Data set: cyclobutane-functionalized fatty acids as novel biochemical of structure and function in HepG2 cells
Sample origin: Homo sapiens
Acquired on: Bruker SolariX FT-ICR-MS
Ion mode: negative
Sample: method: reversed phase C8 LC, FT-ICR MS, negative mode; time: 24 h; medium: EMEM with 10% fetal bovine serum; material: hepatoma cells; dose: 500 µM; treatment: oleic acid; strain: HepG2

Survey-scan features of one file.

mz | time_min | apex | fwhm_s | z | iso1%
826.089 | 2.54 | 2.1e5 | 12 | - | -
459.197 | 11.49 | 1.4e5 | 44 | - | -
431.179 | 12.64 | 2.3e5 | 8 | - | -
499.165 | 12.69 | 2.1e5 | 12 | - | -
670.073 | 12.95 | 1.9e5 | 9 | - | -
265.146 | 14.00 | 1.9e5 | 13 | - | -
806.573 | 14.18 | 1.5e5 | 20 | - | -
808.579 | 16.21 | 1.4e5 | 21 | - | -
832.590 | 16.22 | 3.0e5 | 15 | - | -
325.182 | 16.22 | 1.8e5 | 11 | - | -
749.565 | 16.24 | 2.0e5 | 21 | 1 | 43
500.271 | 16.24 | 1.8e5 | 11 | - | -
806.555 | 16.25 | 1.4e5 | 5 | - | -
219.174 | 16.28 | 5.8e5 | 7 | 1 | 25
776.527 | 16.28 | 1.5e5 | 22 | - | -
857.653 | 16.28 | 1.4e5 | 21 | - | -
806.573 | 16.34 | 7.1e5 | 16 | 1 | 53
832.573 | 16.34 | 2.3e5 | 8 | - | -
833.592 | 16.34 | 2.0e5 | 12 | - | -
828.556 | 16.34 | 1.6e5 | 44 | - | -
802.541 | 16.34 | 1.4e5 | 13 | - | -
790.542 | 16.36 | 1.8e5 | 7 | - | -
833.592 | 16.66 | 1.5e5 | 30 | - | -
671.068 | 16.85 | 1.4e5 | 16 | - | -
833.592 | 17.22 | 1.6e5 | 18 | - | -
832.574 | 17.24 | 2.0e5 | 20 | - | -
828.556 | 17.25 | 1.7e5 | 27 | - | -
790.542 | 17.39 | 1.5e5 | 31 | - | -
749.565 | 17.54 | 1.4e5 | 30 | - | -
452.273 | 17.55 | 2.2e5 | 12 | - | -
832.590 | 17.58 | 2.4e5 | 84 | - | -
806.555 | 17.67 | 1.4e5 | 13 | - | -
478.288 | 17.95 | 9.7e5 | 11 | 1 | 23
833.591 | 18.49 | 1.7e5 | 5 | - | -
832.575 | 18.52 | 2.1e5 | 13 | - | -
806.556 | 18.54 | 1.8e5 | 8 | - | -
832.590 | 18.72 | 2.0e5 | 5 | - | -
790.542 | 18.92 | 1.4e5 | 52 | - | -
808.579 | 19.03 | 1.4e5 | 35 | - | -
832.590 | 19.10 | 3.3e5 | 5 | - | -
540.322 | 19.24 | 3.0e5 | 21 | - | -
806.557 | 19.25 | 3.0e5 | 49 | - | -
480.303 | 19.34 | 4.1e5 | 11 | - | -
830.592 | 19.45 | 2.0e5 | 92 | - | -
857.653 | 19.48 | 1.4e5 | 16 | - | -
566.337 | 19.60 | 3.4e5 | 25 | - | -
832.591 | 19.60 | 3.1e5 | 17 | - | -
567.340 | 19.64 | 1.3e5 | 10 | - | -
775.579 | 19.70 | 1.9e5 | 74 | - | -
255.232 | 19.76 | 1.6e5 | 11 | - | -
833.592 | 20.00 | 2.2e5 | 60 | - | -
281.247 | 20.03 | 5.3e5 | 11 | 1 | 30
808.580 | 20.13 | 1.6e5 | 30 | - | -
806.575 | 20.31 | 7.0e5 | 206 | - | -
807.577 | 20.36 | 3.9e5 | 202 | - | -
830.571 | 20.52 | 2.8e6 | 206 | - | -
276.876 | 20.70 | 1.6e5 | 187 | - | -
831.575 | 20.72 | 1.5e6 | 201 | - | -
830.592 | 20.82 | 2.2e5 | 111 | - | -
804.537 | 20.84 | 3.0e5 | 181 | - | -
671.069 | 20.95 | 1.4e5 | 8 | - | -
832.575 | 21.10 | 4.7e5 | 133 | - | -
804.577 | 21.19 | 2.7e5 | 180 | - | -
283.262 | 21.25 | 4.3e5 | 11 | 1 | 20
808.580 | 21.36 | 1.5e5 | 7 | - | -
806.558 | 21.42 | 4.2e5 | 132 | - | -
268.203 | 21.42 | 2.0e5 | 167 | - | -
831.554 | 21.43 | 1.5e5 | 56 | - | -
1564.080 | 21.45 | 1.6e5 | 11 | - | -
805.540 | 21.45 | 1.5e5 | 88 | - | -
831.596 | 21.45 | 1.5e5 | 106 | - | -
778.543 | 21.51 | 3.9e5 | 42 | - | -
833.593 | 21.52 | 1.5e5 | 41 | - | -
804.557 | 21.55 | 3.5e6 | 172 | - | -
805.540 | 21.63 | 1.4e5 | 15 | - | -
297.278 | 21.66 | 2.4e5 | 4 | - | -
297.278 | 21.76 | 1.5e6 | 4 | - | -
297.278 | 21.85 | 4.1e6 | 5 | 1 | 32
297.278 | 21.94 | 7.8e6 | 10 | 1 | 21
595.557 | 21.94 | 7.7e6 | 9 | 1 | 43
1056.824 | 21.94 | 8.3e5 | 13 | 1 | 72
198.529 | 21.94 | 4.4e5 | 8 | 3 | 43
1030.812 | 21.94 | 1.8e5 | 7 | - | -
297.278 | 21.97 | 7.3e6 | 4 | 1 | 1
1082.838 | 21.97 | 5.0e5 | 13 | 1 | 74
805.540 | 22.21 | 1.5e5 | 39 | - | -
805.560 | 22.25 | 1.8e6 | 42 | - | -
807.577 | 22.25 | 3.3e5 | 44 | - | -
719.519 | 22.39 | 3.5e5 | 33 | - | -
745.534 | 22.52 | 1.6e5 | 9 | - | -
806.559 | 22.54 | 3.9e5 | 41 | - | -
779.546 | 22.54 | 2.0e5 | 40 | - | -
720.523 | 22.55 | 1.8e5 | 37 | - | -
820.502 | 23.13 | 1.4e5 | 15 | - | -
819.498 | 23.19 | 2.8e5 | 13 | - | -
830.592 | 23.28 | 1.4e5 | 20 | - | -
832.576 | 23.34 | 3.1e5 | 39 | - | -
956.535 | 23.34 | 2.0e5 | 7 | 1 | 52
806.559 | 23.45 | 2.6e5 | 75 | - | -
804.577 | 23.46 | 1.8e5 | 56 | - | -
778.542 | 23.51 | 2.9e5 | 76 | 1 | 53
907.510 | 23.52 | 2.3e5 | 10 | 1 | 77
745.486 | 23.55 | 1.6e5 | 10 | - | -
830.592 | 23.63 | 1.4e5 | 18 | - | -
797.515 | 23.66 | 4.3e5 | 9 | 1 | 48
774.511 | 23.67 | 2.9e5 | 47 | - | -
857.497 | 23.69 | 9.8e5 | 12 | 1 | 57
748.497 | 23.69 | 2.7e5 | 47 | 1 | 46
294.525 | 23.78 | 3.0e5 | 9 | 3 | 54
883.511 | 23.79 | 5.7e6 | 10 | 1 | 57
806.478 | 23.83 | 2.5e5 | 10 | - | -
807.482 | 23.83 | 2.2e5 | 6 | - | -
775.514 | 23.88 | 1.6e5 | 48 | - | -
833.497 | 23.89 | 8.9e5 | 13 | 1 | 39
876.553 | 23.89 | 1.8e5 | 41 | - | -
830.550 | 23.89 | 1.6e5 | 102 | - | -
832.493 | 23.94 | 7.2e5 | 13 | - | -
760.475 | 23.95 | 1.5e5 | 13 | - | -
830.592 | 24.00 | 1.4e5 | 27 | 1 | 59
871.511 | 24.06 | 3.5e5 | 10 | - | -
800.526 | 24.09 | 1.4e5 | 33 | - | -
745.486 | 24.10 | 1.6e5 | 12 | - | -
909.525 | 24.13 | 5.8e5 | 13 | 1 | 41
782.480 | 24.16 | 3.2e5 | 13 | 1 | 58
721.535 | 24.16 | 1.4e5 | 31 | - | -
808.494 | 24.25 | 8.3e5 | 14 | 1 | 49
773.516 | 24.28 | 2.2e6 | 9 | 1 | 42
555.474 | 24.28 | 1.6e5 | 7 | - | -
774.507 | 24.28 | 1.3e5 | 24 | - | -
554.470 | 24.30 | 1.7e5 | 14 | - | -
859.512 | 24.33 | 1.9e6 | 13 | 1 | 59
922.586 | 24.33 | 5.1e5 | 10 | 1 | 39
736.476 | 24.36 | 5.0e5 | 13 | - | -
732.466 | 24.36 | 3.4e5 | 18 | - | -
295.196 | 24.40 | 8.0e5 | 8 | - | -
737.480 | 24.42 | 2.8e5 | 15 | - | -
887.533 | 24.43 | 2.4e6 | 13 | - | -
758.481 | 24.45 | 4.8e5 | 15 | 1 | 53
1646.058 | 24.45 | 1.8e5 | 12 | - | -
953.510 | 24.46 | 1.8e5 | 19 | - | -
760.541 | 24.46 | 1.8e5 | 12 | 1 | 71
885.526 | 24.48 | 1.6e7 | 13 | 1 | 53
295.197 | 24.48 | 9.0e5 | 8 | 3 | 52
888.535 | 24.48 | 5.4e5 | 11 | 1 | 24
1771.992 | 24.48 | 4.0e5 | 10 | 1 | 109
442.787 | 24.48 | 2.5e5 | 12 | 2 | 47
837.519 | 24.51 | 2.0e5 | 7 | - | -
1747.999 | 24.51 | 1.8e5 | 9 | 1 | 123
1645.051 | 24.51 | 1.5e5 | 9 | - | -
784.495 | 24.52 | 5.0e5 | 21 | 1 | 45
899.542 | 24.52 | 1.4e5 | 11 | - | -
906.591 | 24.55 | 3.2e5 | 9 | 1 | 43
764.496 | 24.58 | 1.8e5 | 26 | - | -
861.528 | 24.60 | 9.4e6 | 10 | 1 | 49
287.196 | 24.60 | 5.5e5 | 9 | 3 | 46
430.786 | 24.60 | 1.4e5 | 8 | 2 | 47
1724.009 | 24.63 | 1.9e5 | 17 | 1 | 91
850.539 | 24.63 | 1.6e5 | 43 | - | -
734.538 | 24.67 | 1.5e5 | 15 | - | -
696.285 | 24.70 | 1.6e5 | 13 | - | -
873.527 | 24.72 | 8.5e5 | 6 | 1 | 49
744.548 | 24.72 | 2.0e5 | 12 | - | -
911.541 | 24.75 | 6.0e5 | 9 | 1 | 45
563.332 | 24.76 | 2.1e5 | 8 | - | -
860.522 | 24.76 | 1.8e5 | 20 | - | -
278.188 | 24.78 | 1.9e5 | 8 | 3 | 44
834.508 | 24.79 | 3.3e6 | 13 | 1 | 46
747.502 | 24.79 | 9.8e5 | 9 | 1 | 52
1012.594 | 24.82 | 2.2e5 | 9 | 1 | 66
1038.608 | 24.83 | 1.9e5 | 11 | - | -
835.491 | 24.83 | 1.4e5 | 9 | - | -
762.491 | 24.86 | 1.4e6 | 13 | 1 | 55
773.516 | 24.89 | 3.0e5 | 12 | 1 | 28
295.868 | 24.89 | 2.7e5 | 14 | - | -
899.541 | 24.89 | 1.7e5 | 14 | - | -
788.505 | 24.94 | 5.3e6 | 12 | 1 | 54
262.852 | 24.95 | 2.8e5 | 12 | 3 | 54
913.556 | 24.97 | 5.3e5 | 15 | 1 | 53
788.486 | 24.97 | 4.1e5 | 13 | - | -
785.499 | 24.98 | 1.6e5 | 17 | - | -
1677.019 | 25.00 | 3.1e5 | 12 | 1 | 96
295.868 | 25.01 | 7.1e5 | 5 | 3 | 49
733.535 | 25.01 | 2.3e5 | 55 | - | -
996.600 | 25.01 | 1.5e5 | 10 | - | -
711.505 | 25.03 | 2.1e5 | 9 | 1 | 48
806.559 | 25.03 | 1.7e5 | 22 | - | -
955.525 | 25.04 | 2.4e5 | 13 | - | -
1776.021 | 25.06 | 3.7e5 | 7 | 1 | 126
887.542 | 25.07 | 1.7e7 | 9 | 1 | 55
295.868 | 25.07 | 1.0e6 | 7 | 3 | 50
826.088 | 25.07 | 3.6e5 | 12 | - | -
1627.010 | 25.07 | 1.6e5 | 8 | 1 | 112
443.795 | 25.09 | 2.6e5 | 9 | 2 | 45
1653.022 | 25.09 | 2.3e5 | 13 | 1 | 129
443.776 | 25.09 | 1.6e5 | 10 | - | -
582.501 | 25.10 | 1.7e6 | 10 | 1 | 42
1699.017 | 25.10 | 2.6e5 | 8 | 1 | 68
956.529 | 25.10 | 1.7e5 | 9 | - | -
712.477 | 25.12 | 3.5e5 | 11 | 1 | 37
950.615 | 25.15 | 3.1e5 | 12 | 1 | 83
